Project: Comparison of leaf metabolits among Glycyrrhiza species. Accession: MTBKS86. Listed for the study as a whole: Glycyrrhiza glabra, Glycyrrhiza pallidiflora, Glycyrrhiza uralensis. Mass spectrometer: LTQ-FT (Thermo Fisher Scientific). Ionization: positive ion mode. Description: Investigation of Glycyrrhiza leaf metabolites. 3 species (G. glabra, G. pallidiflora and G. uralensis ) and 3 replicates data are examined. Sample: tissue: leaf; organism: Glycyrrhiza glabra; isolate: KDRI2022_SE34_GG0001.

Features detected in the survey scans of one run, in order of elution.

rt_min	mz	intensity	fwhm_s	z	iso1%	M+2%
39.95	1297.637	7.1e4	10	1	69	-
39.95	471.748	3.1e4	8	2	54	-
39.97	235.181	8.6e4	8	1	22	-
39.97	675.237	4.6e4	7	1	21	-
39.97	286.047	3.3e4	12	-	-	-
39.97	471.764	2.9e4	8	-	-	-
39.97	471.759	2.7e4	9	-	-	-
40.00	355.125	5.4e4	9	-	-	-
40.00	909.440	3.0e4	8	1	54	-
40.03	731.211	1.2e5	10	1	34	-
40.03	337.099	7.4e4	10	1	26	-
40.03	354.615	5.5e4	8	-	-	-
40.03	354.605	4.6e4	6	-	-	-
40.03	726.220	4.5e4	10	1	36	-
40.03	731.175	2.8e4	9	-	-	-
40.07	355.103	6.2e4	9	-	-	-
40.07	655.182	3.3e4	12	-	-	-
40.07	286.047	2.9e4	8	-	-	-
40.12	302.074	1.0e5	14	-	-	-
40.14	451.209	5.7e4	7	1	25	-
40.14	446.254	4.8e4	5	1	24	-
40.14	374.194	4.6e4	14	-	-	-
40.14	369.097	4.4e4	12	-	-	-
40.14	723.208	3.8e4	7	-	-	-
40.14	381.206	3.3e4	7	-	-	-
40.14	963.393	2.7e4	16	1	73	-
40.16	1045.560	6.1e4	8	1	49	-
40.16	509.236	6.0e4	9	-	-	-
40.16	505.207	5.4e4	7	-	-	-
40.16	474.249	5.1e4	7	-	-	-
40.16	504.281	4.5e4	10	-	-	-
40.16	1243.605	4.1e4	8	1	98	-
40.16	949.478	2.5e4	6	-	-	-
40.19	927.496	1.4e5	9	1	48	14
40.19	317.066	1.0e5	10	1	20	-
40.19	810.918	8.5e4	41	-	-	-
40.19	622.306	3.1e4	7	2	67	-
40.21	235.181	1.0e5	37	1	15	-
40.21	374.201	2.8e4	10	-	-	-
40.21	458.254	2.6e4	6	-	-	-
40.24	339.159	8.7e4	7	1	27	-
40.24	374.187	5.9e4	10	1	16	-
40.24	585.212	5.0e4	12	1	24	-
40.24	1139.591	3.1e4	8	1	70	-
40.24	297.149	2.9e4	10	-	-	-
40.24	276.650	2.8e4	11	-	-	-
40.24	904.507	2.7e4	7	-	-	-
40.27	1083.610	1.4e5	7	1	51	20
40.27	553.278	1.2e5	10	1	25	-
40.27	513.288	1.0e5	10	1	24	-
40.27	495.295	9.3e4	10	-	-	-
40.27	513.315	9.0e4	8	1	21	26
40.27	1078.655	8.4e4	7	1	66	-
40.27	548.323	6.3e4	11	1	25	-
40.27	386.131	5.3e4	5	-	-	-
40.27	409.162	3.9e4	7	1	34	-
40.27	869.470	3.9e4	8	-	-	-
40.27	351.245	3.3e4	10	-	-	-
40.27	1025.605	3.0e4	7	-	-	-
40.27	379.039	2.9e4	8	-	-	-
40.27	1123.596	2.6e4	36	1	73	-
40.30	404.207	5.1e4	10	1	26	-
40.30	897.429	3.8e4	7	-	-	-
40.32	369.097	1.1e5	9	1	19	-
40.32	409.162	4.1e4	6	1	33	-
40.32	369.088	2.6e4	9	-	-	-
40.35	501.176	1.1e5	9	1	25	-
40.35	235.181	9.4e4	6	-	-	-
40.35	535.218	2.9e4	9	-	-	-
40.37	441.191	7.7e4	9	1	18	-
40.37	423.181	4.0e4	6	-	-	-
40.37	968.508	3.7e4	10	1	60	-
40.37	767.199	3.2e4	6	-	-	-
40.37	973.464	2.9e4	12	1	53	-
40.37	800.256	2.7e4	11	-	-	-
40.40	235.180	1.1e5	11	-	-	-
40.40	1015.549	1.1e5	8	1	59	20
40.40	380.032	5.3e4	27	-	-	-
40.40	399.097	5.2e4	8	-	-	-
40.40	235.177	5.2e4	10	1	15	-
40.40	309.998	4.9e4	17	1	8	-
40.40	797.209	3.7e4	6	1	56	-
40.40	1007.382	3.0e4	7	-	-	-
40.40	339.123	2.9e4	7	-	-	-
40.42	810.416	1.0e5	73	-	-	-
40.42	357.133	4.2e4	7	-	-	-
40.42	1052.602	3.9e4	16	1	64	-
40.42	1057.557	3.6e4	14	1	52	-
40.42	367.209	3.2e4	8	-	-	-
40.47	825.428	4.9e4	10	1	44	-
40.49	1069.560	3.3e4	10	1	62	-
40.51	786.277	7.1e4	7	1	33	-
40.51	993.403	6.2e4	10	1	71	24
40.51	769.236	4.2e4	7	1	49	-
40.51	769.210	4.0e4	7	1	36	-
40.51	377.042	3.1e4	26	-	-	-
40.53	791.232	9.6e4	7	1	32	-
40.53	367.108	3.0e4	10	1	25	-
40.56	783.229	2.6e4	8	1	52	-
40.58	567.278	8.0e4	9	1	18	-
40.58	562.323	4.4e4	8	1	37	-
40.58	811.420	3.5e4	36	-	-	-
40.58	373.128	2.6e4	7	-	-	-
40.60	758.319	3.1e4	8	-	-	-
40.60	297.146	2.8e4	12	-	-	-
40.63	1124.683	1.1e5	38	1	46	-
40.63	235.181	1.1e5	22	-	-	-
40.63	374.197	8.4e4	9	-	-	-
40.63	811.449	6.8e4	10	1	42	-
40.63	693.347	6.0e4	13	1	40	-
40.63	297.142	5.7e4	8	-	-	-
40.63	441.191	5.4e4	5	1	34	-
40.63	309.998	4.7e4	24	-	-	-
40.63	688.391	4.6e4	12	1	24	-
40.63	380.032	4.6e4	8	-	-	-
40.63	357.161	4.2e4	10	1	23	-
40.63	357.166	3.4e4	8	-	-	-
40.63	653.354	3.0e4	12	-	-	-
40.67	1110.644	1.3e5	7	-	-	-
40.67	1115.599	1.3e5	7	-	-	-
40.67	564.349	8.4e4	11	1	22	48
40.67	569.285	5.0e4	9	-	-	-
40.67	569.305	4.8e4	10	-	-	-
40.67	483.221	4.7e4	10	-	-	-
40.67	1227.611	3.3e4	9	1	72	-
40.67	585.267	2.6e4	9	-	-	-
40.70	569.272	1.4e5	9	1	25	-
40.70	316.161	4.8e4	13	-	-	-
40.70	282.170	3.6e4	9	-	-	-
40.70	284.641	3.3e4	7	-	-	-
40.70	282.163	2.7e4	7	-	-	-
40.73	420.202	6.7e4	8	-	-	-
40.73	825.444	6.0e4	7	1	50	-
40.73	843.407	3.9e4	7	-	-	-
40.73	425.157	3.0e4	8	-	-	-
40.73	843.437	3.0e4	7	-	-	-
40.73	423.181	2.6e4	11	-	-	-
40.76	860.481	6.0e4	6	-	-	-
40.76	913.463	5.3e4	9	1	59	-
40.76	930.543	4.0e4	9	-	-	-
40.78	670.338	1.2e5	6	1	36	-
40.78	259.097	1.1e5	6	-	-	-
40.78	935.499	1.0e5	9	1	53	17
40.78	316.156	7.4e4	8	1	13	-
40.78	648.285	7.1e4	10	2	92	-
40.78	913.496	5.8e4	11	1	48	-
40.78	805.362	5.5e4	10	2	109	-
40.78	646.338	3.9e4	7	1	64	-
40.78	491.209	3.3e4	10	-	-	-
40.78	675.293	3.1e4	4	-	-	-
40.78	357.125	2.7e4	13	-	-	-
40.80	259.092	3.3e4	8	-	-	-
40.82	546.328	8.9e4	10	1	35	-
40.82	339.123	4.2e4	8	-	-	-
40.82	711.353	3.3e4	6	1	56	-
40.82	381.206	3.1e4	6	-	-	-
40.84	301.064	7.7e4	9	-	-	-
40.84	944.559	7.3e4	10	1	58	-
40.84	949.515	3.8e4	10	1	58	-
40.84	371.185	3.2e4	8	-	-	-
40.89	585.212	1.3e5	9	1	29	-
40.89	665.390	4.9e4	9	-	-	-
40.89	301.068	3.8e4	8	-	-	-
40.91	653.275	1.2e5	8	1	32	-
40.91	463.209	1.1e5	5	-	-	-
40.91	357.133	1.1e5	17	-	-	-
40.91	458.254	9.3e4	8	1	31	-
40.91	1084.571	7.0e4	8	1	63	-
40.91	925.478	5.7e4	13	1	46	-
40.91	339.123	5.7e4	11	1	31	-
40.91	920.523	5.4e4	12	-	-	-
40.91	941.512	5.0e4	13	1	62	-
40.91	380.032	4.8e4	18	-	-	-
40.91	1089.526	4.2e4	7	-	-	-
40.91	474.249	2.9e4	8	-	-	-
40.91	697.342	2.7e4	17	-	-	-
40.91	1123.597	2.6e4	13	-	-	-
40.93	371.187	7.7e4	7	-	-	-
40.95	281.081	1.1e5	9	1	9	-
40.95	587.249	6.9e4	12	1	29	-
40.95	609.256	3.8e4	24	-	-	-
40.95	281.075	2.9e4	8	-	-	-
40.98	522.249	4.8e4	8	1	25	-
40.98	388.212	3.9e4	17	-	-	-
40.98	399.144	3.5e4	11	-	-	-
40.98	527.204	3.2e4	8	-	-	-
40.98	505.222	3.0e4	8	-	-	-
40.98	609.231	2.9e4	13	1	42	-
41.00	1125.686	4.2e4	26	-	-	-
41.00	795.419	2.7e4	8	-	-	-
41.02	693.234	1.4e5	7	1	45	10
41.02	793.436	5.7e4	17	1	46	16
41.02	397.201	5.1e4	4	1	29	-
41.02	788.481	4.1e4	18	1	57	-
41.02	372.189	3.7e4	10	-	-	-
41.02	921.526	2.6e4	12	-	-	-
41.05	441.191	6.2e4	8	1	29	-
41.05	957.507	5.6e4	11	1	49	-
41.05	551.147	5.0e4	8	2	58	-
41.05	399.217	4.9e4	4	1	43	-
41.05	897.486	3.7e4	9	1	51	-
41.05	371.176	3.3e4	18	1	22	-
41.07	709.229	5.2e4	8	1	48	-
41.11	399.217	1.0e5	6	1	20	-
41.11	704.386	3.4e4	15	1	41	-
41.11	387.144	3.0e4	11	-	-	-
41.11	797.470	2.6e4	7	1	50	-
41.11	399.206	2.6e4	7	-	-	-
41.13	936.518	6.3e4	8	1	61	-
41.13	941.473	5.6e4	8	1	45	-
41.13	709.342	4.5e4	11	1	35	-
41.13	571.181	3.1e4	10	-	-	-
41.17	1083.539	8.5e4	9	1	54	17
41.17	1070.061	7.9e4	7	1	33	-
41.17	846.450	5.4e4	8	-	-	-
41.17	851.405	4.8e4	8	-	-	-
41.17	811.411	3.0e4	9	1	61	-
41.17	377.175	2.9e4	6	-	-	-
41.20	1069.484	1.4e5	18	1	58	21
41.20	235.181	1.2e5	9	1	16	-
41.20	1070.533	6.2e4	19	1	25	-
41.20	235.177	6.0e4	10	-	-	-
41.20	380.032	5.9e4	17	1	19	-
41.20	376.029	5.1e4	29	-	-	-
41.20	534.760	3.9e4	19	2	56	-
41.20	378.025	3.7e4	30	-	-	-
41.24	301.074	1.4e5	9	1	14	16
41.24	301.069	1.4e5	14	1	29	16
41.24	309.148	7.4e4	5	-	-	-
41.24	534.779	6.1e4	18	2	49	-
41.26	308.001	8.4e4	26	-	-	-
41.26	339.159	5.9e4	6	-	-	-
41.26	721.338	5.3e4	8	1	37	-
41.26	923.501	4.4e4	15	1	55	-
41.26	761.448	3.5e4	9	1	34	-
41.26	401.252	2.9e4	7	-	-	-
41.26	413.231	2.7e4	4	-	-	-
41.26	1451.770	2.6e4	10	1	74	-
41.28	235.181	5.6e4	6	-	-	-
41.30	777.437	9.0e4	8	1	60	16
41.30	395.211	4.6e4	12	1	18	-
41.30	255.102	3.2e4	5	-	-	-
41.32	747.427	1.2e5	9	1	41	-
41.32	765.437	8.6e4	10	1	47	-
41.32	339.159	5.4e4	9	1	35	-
41.32	309.142	4.8e4	12	1	23	-
41.32	729.416	2.9e4	9	-	-	-
41.35	297.149	7.5e4	10	-	-	-
41.35	384.220	5.4e4	10	-	-	-
41.37	365.208	1.4e5	12	1	20	-
41.37	782.463	1.3e5	10	1	38	17
41.37	413.232	8.9e4	10	1	32	-
41.37	1091.542	7.5e4	22	1	73	26
41.37	430.259	4.7e4	8	-	-	-
41.37	400.238	3.1e4	12	-	-	-
41.37	794.464	3.0e4	9	-	-	-
41.37	366.219	2.8e4	10	-	-	-
41.39	309.998	5.9e4	47	-	-	-
41.41	943.527	5.8e4	9	1	55	-
41.41	315.159	4.2e4	7	-	-	-
41.45	376.038	1.3e5	14	1	18	-
41.45	353.102	8.4e4	7	1	22	-
41.45	380.032	4.8e4	14	-	-	-
41.48	810.416	6.1e4	44	-	-	-
41.48	1055.543	3.4e4	8	1	65	-
41.48	411.217	3.2e4	6	-	-	-
41.48	657.306	3.1e4	7	1	56	-
41.48	1020.612	2.6e4	10	-	-	-
41.50	957.468	6.1e4	14	1	48	-
41.50	1025.567	3.4e4	10	1	39	-
41.55	1041.562	5.5e4	23	1	59	-
41.57	952.513	4.9e4	15	1	48	-
41.57	774.465	4.2e4	11	-	-	-
41.59	1036.606	5.8e4	13	1	50	-
41.59	1083.539	3.5e4	9	1	51	-
41.59	566.354	3.1e4	6	-	-	-
41.62	308.001	6.7e4	15	-	-	-
41.62	779.420	6.5e4	11	-	-	-
41.62	365.230	2.9e4	9	-	-	-
41.64	495.236	1.0e5	10	-	-	-
41.64	441.191	7.5e4	9	-	-	-
41.64	416.207	6.4e4	13	-	-	-
41.64	490.280	5.9e4	8	-	-	-
41.67	655.291	4.2e4	10	1	67	-
41.67	259.096	3.9e4	8	-	-	-
41.69	374.187	1.2e5	14	1	19	-
41.69	735.315	1.1e5	13	1	53	-
41.69	730.324	9.6e4	11	1	36	-
41.69	355.118	9.5e4	10	1	15	-
41.69	737.333	7.5e4	8	1	49	-
41.69	713.333	6.5e4	5	-	-	-
41.69	397.201	5.6e4	5	-	-	-
41.69	695.322	4.2e4	7	1	50	-
41.69	379.152	3.3e4	8	-	-	-
41.69	735.279	2.7e4	12	-	-	-
41.71	339.159	8.3e4	10	1	33	-
41.71	730.346	6.6e4	13	-	-	-
41.71	301.107	4.2e4	14	-	-	-
41.71	732.307	3.5e4	8	2	116	-
41.71	289.107	3.2e4	10	-	-	-
41.71	966.448	2.6e4	13	-	-	-
41.76	1123.680	1.3e5	48	-	-	-
41.76	397.201	8.0e4	6	1	19	-
41.76	374.201	6.5e4	16	1	12	-
41.76	425.233	6.1e4	4	-	-	-
41.76	359.149	5.9e4	14	1	18	-
41.76	309.998	5.0e4	13	-	-	-
41.76	554.225	4.4e4	11	2	55	-
41.76	1125.686	4.0e4	48	-	-	-
41.76	329.139	3.9e4	9	-	-	-
41.76	355.154	3.4e4	11	-	-	-
41.78	1069.559	1.2e5	11	1	60	-
41.78	308.001	5.8e4	9	-	-	-
41.78	965.445	4.4e4	16	-	-	-
41.78	315.159	3.9e4	16	-	-	-
41.78	772.406	3.0e4	14	1	60	-
41.80	300.167	4.0e4	5	-	-	-
41.80	355.109	3.6e4	11	-	-	-
41.84	653.275	7.3e4	10	1	41	-
41.84	779.420	7.2e4	11	1	34	-
41.84	774.464	4.3e4	11	1	40	-
41.84	699.281	2.9e4	26	-	-	-
41.84	811.420	2.5e4	45	-	-	-
41.86	458.254	7.6e4	13	-	-	-
41.86	463.209	5.4e4	18	-	-	-
41.86	609.256	3.4e4	48	-	-	-
41.86	337.107	3.2e4	7	-	-	-
41.88	299.158	1.3e5	9	1	22	-
41.88	385.128	1.0e5	8	1	13	-
41.88	786.423	8.6e4	9	1	35	-
41.88	441.191	8.6e4	11	1	24	-
41.88	299.162	8.5e4	9	-	-	-
41.88	693.347	8.0e4	10	1	40	-
41.88	688.391	5.0e4	10	1	39	-
41.88	435.214	3.9e4	7	-	-	-
41.88	243.102	3.3e4	7	-	-	-
41.88	621.322	3.1e4	7	-	-	-
41.88	430.254	2.9e4	8	-	-	-
41.88	791.378	2.9e4	7	-	-	-
41.88	399.206	2.8e4	10	-	-	-
41.88	725.369	2.6e4	9	-	-	-
41.90	416.243	1.1e5	10	1	22	-
41.90	399.217	1.1e5	10	1	22	-
41.90	355.118	7.1e4	17	-	-	-
41.90	828.470	6.6e4	8	1	54	-
41.90	413.221	6.1e4	8	-	-	-
41.90	493.220	5.3e4	5	-	-	-
41.90	395.218	3.8e4	9	-	-	-
41.90	413.228	3.7e4	8	-	-	-
41.90	653.354	2.9e4	10	-	-	-
41.90	1052.602	2.6e4	17	1	53	-
41.92	842.485	1.2e5	7	1	46	-
41.92	810.918	6.3e4	17	-	-	-
41.92	395.211	5.7e4	10	1	19	-
41.92	847.441	4.8e4	5	-	-	-
41.92	357.125	4.2e4	12	1	20	-
41.92	430.246	3.5e4	10	1	30	-
41.92	357.130	2.8e4	11	-	-	-
41.95	353.094	1.4e5	12	1	23	-
41.95	353.099	1.0e5	12	1	16	-
41.95	335.092	3.3e4	10	-	-	-
41.97	795.416	6.5e4	27	-	-	-
41.97	365.211	6.3e4	9	1	25	-
41.97	790.460	5.5e4	13	1	34	-
41.97	709.374	3.3e4	12	-	-	-
42.00	235.181	7.6e4	23	-	-	-
42.03	421.162	1.1e5	12	1	30	-
42.03	1039.478	7.0e4	10	1	59	20
42.03	1040.051	6.9e4	9	-	-	-
42.03	416.195	6.5e4	9	-	-	-
42.03	1039.520	6.3e4	12	1	53	-
42.03	339.159	6.3e4	13	-	-	-
42.03	416.203	5.0e4	9	-	-	-
42.03	1061.530	3.5e4	15	1	91	-
42.03	761.448	2.9e4	12	-	-	-
42.03	1056.575	2.6e4	15	1	83	-
42.07	659.364	1.3e5	10	-	-	-
42.07	353.268	6.2e4	8	-	-	-
42.07	677.345	5.4e4	10	-	-	-
42.07	497.311	5.1e4	10	-	-	-
42.07	677.364	4.7e4	10	-	-	-
42.07	893.491	4.0e4	10	-	-	-
42.07	695.249	3.2e4	8	-	-	-
42.07	519.775	2.6e4	10	2	63	-
42.12	446.254	1.4e5	8	1	21	-
42.12	694.370	1.2e5	12	1	39	-
42.12	301.107	1.0e5	7	-	-	-
42.12	694.389	8.9e4	10	1	41	-
42.12	879.509	4.2e4	34	1	59	-
42.12	429.215	3.5e4	8	-	-	-
42.12	1375.721	3.4e4	8	-	-	-
42.12	515.322	3.2e4	12	-	-	-
42.12	261.111	2.9e4	13	-	-	-
42.14	371.186	1.1e5	11	1	26	-
42.14	699.345	1.0e5	11	1	21	15
42.14	247.097	8.4e4	7	-	-	-
42.14	1070.591	6.4e4	10	-	-	-
42.14	1053.564	3.9e4	11	1	70	-
42.14	349.670	3.7e4	11	-	-	-
42.14	341.174	3.5e4	7	-	-	-
